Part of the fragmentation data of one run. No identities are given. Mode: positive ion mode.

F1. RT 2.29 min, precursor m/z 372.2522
327.201 ... 100
328.207 ... 25
354.209 ... 16
327.279 ... 5
356.172 ... 5
133.087 ... 5
357.204 ... 5
357.272 ... 5
356.209 ... 4

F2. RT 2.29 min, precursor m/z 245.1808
245.185 ... 100
86.096 ... 47
199.183 ... 5
95.084 ... 4
189.165 ... 4
243.134 ... 3
133.099 ... 2

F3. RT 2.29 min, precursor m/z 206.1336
188.126 ... 100
170.113 ... 33
131.070 ... 31

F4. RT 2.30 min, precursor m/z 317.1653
188.126 ... 100
317.168 ... 64
159.112 ... 30
299.163 ... 28
155.073 ... 25
82.078 ... 20
85.037 ... 18
147.117 ... 17
170.113 ... 16
182.077 ... 15
273.150 ... 14
257.262 ... 14
300.193 ... 12
201.123 ... 12
205.120 ... 11
226.104 ... 10
189.111 ... 9
263.143 ... 7

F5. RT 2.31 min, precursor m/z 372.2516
372.256 ... 100
327.198 ... 81
328.207 ... 14
133.083 ... 9
354.212 ... 5
239.148 ... 4
177.107 ... 4
283.179 ... 3

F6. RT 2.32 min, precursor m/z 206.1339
206.136 ... 100
170.117 ... 16
188.075 ... 15
188.128 ... 15
76.075 ... 13

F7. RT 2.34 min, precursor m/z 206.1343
206.138 ... 100
188.128 ... 14
187.132 ... 7
102.055 ... 6

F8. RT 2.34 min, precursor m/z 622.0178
193.121 ... 100
91.049 ... 49
107.049 ... 45
123.080 ... 43
257.148 ... 42
159.114 ... 41
177.123 ... 40
201.129 ... 40
265.131 ... 38
255.154 ... 37
97.064 ... 34
325.206 ... 33
135.079 ... 32
153.087 ... 32
187.107 ... 31
105.067 ... 31
125.055 ... 31
331.201 ... 30
448.269 ... 30
166.079 ... 29
289.182 ... 28
151.080 ... 28
245.153 ... 27
323.181 ... 27
219.134 ... 27
133.099 ... 27
274.151 ... 27
182.117 ... 26

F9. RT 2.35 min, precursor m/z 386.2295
386.234 ... 100
341.182 ... 51
350.218 ... 22
342.174 ... 21
130.086 ... 18
368.225 ... 17
253.132 ... 15
132.094 ... 15
177.114 ... 15
174.106 ... 13
193.060 ... 13
300.191 ... 11
269.188 ... 10
384.221 ... 10
191.058 ... 10
127.083 ... 10
331.165 ... 10
341.143 ... 10
134.085 ... 9
215.100 ... 9
349.182 ... 9
195.120 ... 9
295.171 ... 8
369.229 ... 8
131.066 ... 8
283.171 ... 7
223.058 ... 7
264.172 ... 7

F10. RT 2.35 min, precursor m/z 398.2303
398.233 ... 100
354.212 ... 38
380.227 ... 37
249.158 ... 29
248.148 ... 27
204.121 ... 23
355.211 ... 23
370.249 ... 20
387.693 ... 19
187.173 ... 17
184.128 ... 14
336.208 ... 14
246.161 ... 13
396.232 ... 13
86.094 ... 13
382.213 ... 13
384.208 ... 13
189.112 ... 12
190.056 ... 12
219.131 ... 12
379.253 ... 12
288.206 ... 11
292.088 ... 11
132.100 ... 11
166.083 ... 11
176.131 ... 11
352.188 ... 10
354.263 ... 10

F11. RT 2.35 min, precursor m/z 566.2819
177.094 ... 100
83.049 ... 97
97.066 ... 72
91.053 ... 71
305.187 ... 70
93.068 ... 68
149.094 ... 67
195.106 ... 61
209.153 ... 60
105.071 ... 58
132.081 ... 58
151.070 ... 58
289.175 ... 56
143.063 ... 55
163.109 ... 54
185.098 ... 53
172.100 ... 53
175.109 ... 51
187.107 ... 51
307.165 ... 50
198.115 ... 49
203.108 ... 45
463.265 ... 45
219.136 ... 44
250.161 ... 44
371.216 ... 43
125.060 ... 42
201.121 ... 42

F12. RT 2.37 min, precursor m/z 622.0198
271.195 ... 100
245.153 ... 92
191.105 ... 87
331.181 ... 87
97.065 ... 77
131.086 ... 71
177.088 ... 70
331.948 ... 65
556.740 ... 64
203.110 ... 64
507.335 ... 64
219.140 ... 63
359.219 ... 61
521.823 ... 61
141.090 ... 58
563.840 ... 54
221.117 ... 53
171.120 ... 53
482.285 ... 52
169.082 ... 51
213.124 ... 51
236.140 ... 51
371.204 ... 51
572.537 ... 51
137.076 ... 50
371.237 ... 50
495.152 ... 48
558.012 ... 48

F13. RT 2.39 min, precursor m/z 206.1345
206.138 ... 100
170.116 ... 38
165.932 ... 13
159.039 ... 10
103.075 ... 4

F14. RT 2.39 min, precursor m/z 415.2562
398.237 ... 100
204.123 ... 32
160.096 ... 27
292.175 ... 25
380.228 ... 19
370.246 ... 18
248.145 ... 12
401.240 ... 11
399.249 ... 11
371.251 ... 10
308.209 ... 10
413.229 ... 9
399.197 ... 9
264.177 ... 8
293.175 ... 7
136.075 ... 7
174.127 ... 7
220.150 ... 6
386.217 ... 6
228.145 ... 5
197.126 ... 5
129.099 ... 5
290.197 ... 5
185.161 ... 5
231.080 ... 5
398.398 ... 5
215.134 ... 5
244.896 ... 5

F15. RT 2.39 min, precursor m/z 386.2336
386.233 ... 100
371.226 ... 95
140.067 ... 36
368.206 ... 35
341.167 ... 27
209.137 ... 22
145.063 ... 20
384.262 ... 20
215.098 ... 19
363.109 ... 18
110.071 ... 17
228.055 ... 17
307.146 ... 15
376.683 ... 15
349.181 ... 15
370.201 ... 14
206.138 ... 14
321.187 ... 13
277.201 ... 13
340.227 ... 12
370.222 ... 11
308.315 ... 10
122.025 ... 10
205.091 ... 10
129.098 ... 9
163.078 ... 9
328.285 ... 9
369.219 ... 9

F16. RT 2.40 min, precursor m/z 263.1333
263.137 ... 100
116.068 ... 57
245.098 ... 14
120.078 ... 13
187.113 ... 13
139.109 ... 13
245.130 ... 13
183.116 ... 11
175.094 ... 11
159.085 ... 10
198.092 ... 8
117.071 ... 3

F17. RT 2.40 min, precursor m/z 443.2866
398.239 ... 100
204.122 ... 22
248.141 ... 17
399.245 ... 15
292.173 ... 14
380.219 ... 10
428.243 ... 8
336.200 ... 6
400.236 ... 6
293.188 ... 5
162.111 ... 5
177.113 ... 5
370.235 ... 5
160.097 ... 5
352.993 ... 4
168.072 ... 4

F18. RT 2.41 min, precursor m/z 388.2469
371.228 ... 100
388.252 ... 25
133.083 ... 15
89.058 ... 11
372.230 ... 11
177.111 ... 7
221.136 ... 5
134.088 ... 4

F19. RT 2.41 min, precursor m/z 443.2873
398.238 ... 100
428.248 ... 46
399.241 ... 46
380.225 ... 42
248.158 ... 30
228.124 ... 29
116.070 ... 24
176.131 ... 21
241.143 ... 21
249.157 ... 19
298.150 ... 19
360.841 ... 15
271.131 ... 15
430.872 ... 15
429.260 ... 13
204.134 ... 13
370.267 ... 13
379.217 ... 13
441.282 ... 13
235.123 ... 12
264.168 ... 12
356.219 ... 12
393.219 ... 12
279.132 ... 12
308.155 ... 12
217.116 ... 12
396.262 ... 12
292.172 ... 12

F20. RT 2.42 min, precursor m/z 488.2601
242.145 ... 100
245.185 ... 43
243.139 ... 38
305.665 ... 34
173.124 ... 23
213.126 ... 21
132.098 ... 21
192.089 ... 20
379.211 ... 20
443.289 ... 19
248.149 ... 19
185.058 ... 19
86.094 ... 18
356.210 ... 17
399.220 ... 17
129.099 ... 17
484.757 ... 17
105.065 ... 16
158.057 ... 16
202.165 ... 16
197.142 ... 15
254.024 ... 15
270.131 ... 15
308.165 ... 15
325.146 ... 15
486.307 ... 15
225.122 ... 15
271.136 ... 14

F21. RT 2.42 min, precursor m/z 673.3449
673.338 ... 100
670.336 ... 78
658.793 ... 61
457.244 ... 59
503.705 ... 54
266.145 ... 52
346.215 ... 49
606.239 ... 47
638.331 ... 47
605.405 ... 47
520.068 ... 46
335.208 ... 45
434.771 ... 43
245.143 ... 43
468.964 ... 43
432.209 ... 42
332.206 ... 41
321.141 ... 39
246.165 ... 38
395.238 ... 38
328.206 ... 38
169.095 ... 37
442.250 ... 37
242.146 ... 37
543.241 ... 37
584.293 ... 37
360.225 ... 36
184.071 ... 36

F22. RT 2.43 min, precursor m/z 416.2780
416.283 ... 100
371.226 ... 53
372.232 ... 7
133.085 ... 7
398.238 ... 5
177.114 ... 4
89.058 ... 3
239.153 ... 3
399.242 ... 3
227.108 ... 2
401.227 ... 2

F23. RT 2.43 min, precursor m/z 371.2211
371.225 ... 100
133.084 ... 49
177.110 ... 28
89.057 ... 19
131.068 ... 8
178.113 ... 7
221.141 ... 6
327.202 ... 6
118.082 ... 6
222.137 ... 5
369.157 ... 4
284.170 ... 4
353.169 ... 3
198.133 ... 3
90.062 ... 3
175.098 ... 3
126.090 ... 3
309.263 ... 3
249.085 ... 3
265.196 ... 3
89.075 ... 3
221.164 ... 3
177.083 ... 3
195.120 ... 3
205.095 ... 3
87.039 ... 3
217.081 ... 3
198.083 ... 3

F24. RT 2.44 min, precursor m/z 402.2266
385.207 ... 100
402.231 ... 33
386.209 ... 24
133.083 ... 16
103.037 ... 15
367.190 ... 9
235.112 ... 9
297.148 ... 9
177.110 ... 8
185.127 ... 7
295.168 ... 7
89.054 ... 6
130.084 ... 6
120.079 ... 5
264.086 ... 5
279.091 ... 5
249.158 ... 5
192.101 ... 5
356.157 ... 5
237.079 ... 5
188.125 ... 4
192.843 ... 4
384.221 ... 4
284.144 ... 4
163.093 ... 4
282.188 ... 4
362.352 ... 4
168.090 ... 4

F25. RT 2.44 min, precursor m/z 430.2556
385.204 ... 100
412.249 ... 87
174.114 ... 64
177.114 ... 57
413.261 ... 50
306.186 ... 48
350.225 ... 40
428.228 ... 37
371.226 ... 31
310.192 ... 30
415.232 ... 30
147.079 ... 29
228.123 ... 29
219.138 ... 28
235.117 ... 27
333.172 ... 26
217.085 ... 26
290.143 ... 26
371.671 ... 24
133.082 ... 23
309.129 ... 23
217.105 ... 22
243.133 ... 22
357.212 ... 22
394.262 ... 22
244.116 ... 21
412.215 ... 21
173.075 ... 20

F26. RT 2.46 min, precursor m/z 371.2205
371.226 ... 100
133.085 ... 42
177.109 ... 29
89.058 ... 19
221.135 ... 10
327.201 ... 5
283.178 ... 4
134.087 ... 3
90.062 ... 3
265.169 ... 3
355.206 ... 2
135.078 ... 2
116.072 ... 2
222.142 ... 2
178.118 ... 2
187.099 ... 2
173.080 ... 2
293.179 ... 2
326.175 ... 2
239.140 ... 2

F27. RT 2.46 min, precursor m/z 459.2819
442.262 ... 100
443.266 ... 22
414.274 ... 21
412.249 ... 20
204.122 ... 17
256.111 ... 11
445.262 ... 10
174.112 ... 9
457.268 ... 9
457.222 ... 9
412.209 ... 9
276.135 ... 8
415.274 ... 8
136.083 ... 8
292.173 ... 8
292.151 ... 7
424.244 ... 7
160.098 ... 7
336.195 ... 6
314.207 ... 6
394.239 ... 6
139.090 ... 6
185.168 ... 6
351.211 ... 5
262.158 ... 5
171.106 ... 5
288.173 ... 5
291.078 ... 5

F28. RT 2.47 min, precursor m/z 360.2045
229.119 ... 100
154.122 ... 73
110.070 ... 63
225.116 ... 63
358.228 ... 62
360.202 ... 57
223.075 ... 54
256.180 ... 53
298.154 ... 53
129.101 ... 49
209.134 ... 48
323.238 ... 47
118.087 ... 45
328.210 ... 45
187.121 ... 44
191.071 ... 44
201.119 ... 42
212.187 ... 42
279.165 ... 40
227.156 ... 39
297.132 ... 39
257.187 ... 37
185.158 ... 36
354.175 ... 36
236.075 ... 35
217.068 ... 35
199.176 ... 34
296.180 ... 32

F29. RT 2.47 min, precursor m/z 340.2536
340.258 ... 100
322.247 ... 44
209.161 ... 22
96.079 ... 12
228.176 ... 12
159.077 ... 10
323.249 ... 9
84.043 ... 9
228.156 ... 9
338.229 ... 8
325.154 ... 8
244.133 ... 8
139.107 ... 7
168.138 ... 7
226.118 ... 7
308.169 ... 7
102.052 ... 7
86.094 ... 7
129.099 ... 7
193.107 ... 6
267.168 ... 6
191.084 ... 6
227.173 ... 6
201.122 ... 5
171.158 ... 5
265.089 ... 5
152.083 ... 4
186.121 ... 4

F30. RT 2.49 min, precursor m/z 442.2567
442.263 ... 100
398.230 ... 47
204.121 ... 30
292.172 ... 30
248.147 ... 28
336.200 ... 22
264.180 ... 15
249.152 ... 14
293.181 ... 12
440.210 ... 12
299.129 ... 10
160.090 ... 9
196.139 ... 8
408.218 ... 8
248.069 ... 8
268.137 ... 8
336.030 ... 8
311.109 ... 7
385.142 ... 7
304.212 ... 7
246.039 ... 7
396.301 ... 7
379.750 ... 7
283.179 ... 7
225.114 ... 7
231.092 ... 7
424.261 ... 7
256.104 ... 7

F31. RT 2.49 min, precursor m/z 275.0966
202.083 ... 100
184.072 ... 42
275.100 ... 32
144.059 ... 30
160.092 ... 26
186.112 ... 24
159.101 ... 23
154.093 ... 21
212.060 ... 20
248.114 ... 19
204.024 ... 13
160.060 ... 8

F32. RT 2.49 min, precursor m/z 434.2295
228.119 ... 100
180.069 ... 79
229.116 ... 78
120.079 ... 67
177.114 ... 64
129.056 ... 63
159.079 ... 59
428.875 ... 56
360.844 ... 54
432.240 ... 53
432.283 ... 52
317.163 ... 50
209.144 ... 45
139.070 ... 43
116.073 ... 41
104.051 ... 39
329.675 ... 39
354.167 ... 39
415.263 ... 37
407.203 ... 37
328.177 ... 34
247.121 ... 33
417.143 ... 31
309.169 ... 31
310.177 ... 29
266.088 ... 27
84.040 ... 25
427.324 ... 20

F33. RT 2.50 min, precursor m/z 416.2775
371.227 ... 100
398.237 ... 48
372.233 ... 22
133.085 ... 14
399.177 ... 8
399.245 ... 7
89.060 ... 7
177.113 ... 6

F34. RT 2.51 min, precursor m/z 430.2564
385.207 ... 100
386.209 ... 44
412.247 ... 31
228.122 ... 18
177.110 ... 17
420.171 ... 17
232.112 ... 12
283.190 ... 12
292.056 ... 12
175.095 ... 11
387.212 ... 10
339.199 ... 10
155.111 ... 10
167.083 ... 10
191.097 ... 9
139.051 ... 9
187.106 ... 9
265.159 ... 9
235.115 ... 9
385.248 ... 9
304.190 ... 9
143.116 ... 9
209.096 ... 8
173.122 ... 8
189.128 ... 8
229.128 ... 8
215.109 ... 8
282.181 ... 8

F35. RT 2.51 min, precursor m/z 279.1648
120.076 ... 100
234.132 ... 50
258.072 ... 43
227.078 ... 43
279.168 ... 42
168.141 ... 40
219.010 ... 27
191.149 ... 23
201.054 ... 21
211.027 ... 21
277.173 ... 19
159.101 ... 16
179.102 ... 5

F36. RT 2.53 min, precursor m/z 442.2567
292.172 ... 100
248.148 ... 89
336.201 ... 58
204.123 ... 45
424.256 ... 29
293.181 ... 24
220.149 ... 21
205.127 ... 21
264.176 ... 17
145.088 ... 14
145.058 ... 14
385.806 ... 14
385.150 ... 14
414.267 ... 14
224.090 ... 13
396.704 ... 13
372.181 ... 13
156.107 ... 13
160.092 ... 13
380.214 ... 13
244.108 ... 13
397.206 ... 12
129.105 ... 12
400.698 ... 12
103.040 ... 12
223.023 ... 12
136.109 ... 11
169.083 ... 11

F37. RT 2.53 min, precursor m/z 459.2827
442.264 ... 100
292.174 ... 22
204.122 ... 21
443.266 ... 21
248.145 ... 18
336.203 ... 14
425.248 ... 5
444.271 ... 5
414.257 ... 5
160.097 ... 5
129.102 ... 5
337.227 ... 4
176.126 ... 4
220.151 ... 4

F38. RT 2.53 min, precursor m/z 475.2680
475.273 ... 100
456.246 ... 88
231.097 ... 87
261.140 ... 53
244.141 ... 52
218.136 ... 40
438.267 ... 34
293.106 ... 33
144.124 ... 31
198.136 ... 31
257.110 ... 31
215.133 ... 29
351.702 ... 27
469.516 ... 26
241.085 ... 26
456.310 ... 25
395.199 ... 25
458.262 ... 25
428.239 ... 24
472.280 ... 24
102.053 ... 24
177.121 ... 24
204.137 ... 24
408.237 ... 24
395.236 ... 23
454.202 ... 23
249.101 ... 23
362.194 ... 22

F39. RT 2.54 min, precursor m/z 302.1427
302.147 ... 100
285.123 ... 54
111.118 ... 40
116.075 ... 36
171.078 ... 32
279.154 ... 28
284.165 ... 27
159.089 ... 26
233.119 ... 25
300.189 ... 24
208.954 ... 24
180.155 ... 23
159.006 ... 22
224.132 ... 22
133.087 ... 22
160.096 ... 20
286.123 ... 20
214.126 ... 20
172.079 ... 20
207.084 ... 20
171.108 ... 19
283.114 ... 19
134.040 ... 19
240.178 ... 19
284.215 ... 18
129.099 ... 17
241.138 ... 16
159.053 ... 16

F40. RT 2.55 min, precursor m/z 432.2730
415.254 ... 100
432.278 ... 62
416.258 ... 21
133.085 ... 14
177.112 ... 10
89.060 ... 9
371.224 ... 5
417.267 ... 5

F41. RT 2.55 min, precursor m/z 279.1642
86.096 ... 100
166.086 ... 36
274.811 ... 9
277.062 ... 7
117.070 ... 7
120.060 ... 7
120.076 ... 7
211.031 ... 6
259.093 ... 6
277.224 ... 5
166.161 ... 5
255.898 ... 4

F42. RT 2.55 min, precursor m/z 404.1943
166.088 ... 100
167.088 ... 90
225.171 ... 50
120.078 ... 46
282.110 ... 37
211.141 ... 36
313.226 ... 35
397.845 ... 35
392.883 ... 33
231.135 ... 33
343.198 ... 32
133.059 ... 31
210.158 ... 30
116.066 ... 30
281.116 ... 30
398.214 ... 29
381.707 ... 29
347.170 ... 28
270.188 ... 27
369.103 ... 27
87.045 ... 26
197.111 ... 26
390.891 ... 25
304.170 ... 24
397.030 ... 23
402.189 ... 23
102.052 ... 22
385.214 ... 22

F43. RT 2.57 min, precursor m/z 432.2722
415.252 ... 100
416.256 ... 20
133.085 ... 15
177.111 ... 11
221.137 ... 4

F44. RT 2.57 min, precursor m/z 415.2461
415.251 ... 100
133.084 ... 43
177.111 ... 30
89.057 ... 10
221.139 ... 8
371.222 ... 8
327.194 ... 5
134.089 ... 3
309.188 ... 3
131.069 ... 2
228.124 ... 2
265.161 ... 2
177.148 ... 2
371.260 ... 2

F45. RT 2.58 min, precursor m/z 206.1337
170.117 ... 100
188.122 ... 41
84.079 ... 30
126.087 ... 24

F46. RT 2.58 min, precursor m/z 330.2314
199.145 ... 100
171.147 ... 50
182.080 ... 37
300.894 ... 35
185.161 ... 32
200.144 ... 32
223.059 ... 32
269.128 ... 32
86.097 ... 31
295.148 ... 29
90.061 ... 29
237.133 ... 27
287.975 ... 26
213.157 ... 24
285.079 ... 23
111.041 ... 21
181.125 ... 21
214.166 ... 21
179.044 ... 20
309.068 ... 19
219.080 ... 18
223.101 ... 18
267.053 ... 18
206.097 ... 17
170.135 ... 16
283.203 ... 16
199.022 ... 11
311.201 ... 10

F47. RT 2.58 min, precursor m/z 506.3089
489.291 ... 100
486.290 ... 90
506.316 ... 44
487.291 ... 39
292.177 ... 27
248.150 ... 25
336.201 ... 19
160.093 ... 13
488.294 ... 13
504.314 ... 12
207.120 ... 11
469.281 ... 10
490.300 ... 10
380.222 ... 8
261.116 ... 8
204.116 ... 8
501.298 ... 7
344.694 ... 7
489.059 ... 7
115.003 ... 7
438.243 ... 6
226.075 ... 6
189.087 ... 6
254.124 ... 6
463.926 ... 6
145.082 ... 6
110.069 ... 6
133.083 ... 6

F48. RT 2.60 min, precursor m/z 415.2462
415.252 ... 100
133.084 ... 35
177.111 ... 32
89.058 ... 19
371.226 ... 10
221.134 ... 9
327.199 ... 7
178.115 ... 4
283.175 ... 4
309.188 ... 3
265.161 ... 3
397.242 ... 2
266.170 ... 2
134.087 ... 2
222.142 ... 2

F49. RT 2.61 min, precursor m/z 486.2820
248.148 ... 100
336.201 ... 79
204.123 ... 72
442.262 ... 60
380.227 ... 58
292.174 ... 52
160.097 ... 41
144.068 ... 30
337.207 ... 28
443.266 ... 27
293.173 ... 21
468.278 ... 19
220.122 ... 19
396.195 ... 16
339.225 ... 16
132.111 ... 15
248.209 ... 15
463.195 ... 15
264.171 ... 15
100.073 ... 15
161.099 ... 15
205.129 ... 14
89.059 ... 14
264.137 ... 14
441.247 ... 14
185.119 ... 14
132.096 ... 13
283.165 ... 13

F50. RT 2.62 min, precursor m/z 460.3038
460.309 ... 100
415.251 ... 38
442.265 ... 25
133.086 ... 9
103.037 ... 9
416.251 ... 8
177.112 ... 6
443.208 ... 3
263.169 ... 3
255.127 ... 3
414.272 ... 3
86.106 ... 3
289.189 ... 2
262.145 ... 2
371.225 ... 2
248.082 ... 2
89.057 ... 2
103.075 ... 2
362.655 ... 2
175.094 ... 2
258.129 ... 2
425.670 ... 2
178.118 ... 2
440.249 ... 2
86.088 ... 2
297.028 ... 2
327.119 ... 2
227.894 ... 2

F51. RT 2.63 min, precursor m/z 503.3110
486.291 ... 100
292.174 ... 25
248.147 ... 23
487.292 ... 22
336.197 ... 16
226.102 ... 12
204.121 ... 10
380.226 ... 8
458.291 ... 8
468.278 ... 7
488.296 ... 6
293.177 ... 5
469.284 ... 5
160.095 ... 5

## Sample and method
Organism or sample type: Homo sapiens
Mass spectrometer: maXis
Preparation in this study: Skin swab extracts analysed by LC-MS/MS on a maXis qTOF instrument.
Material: skin swab extract
Study: skin swabs
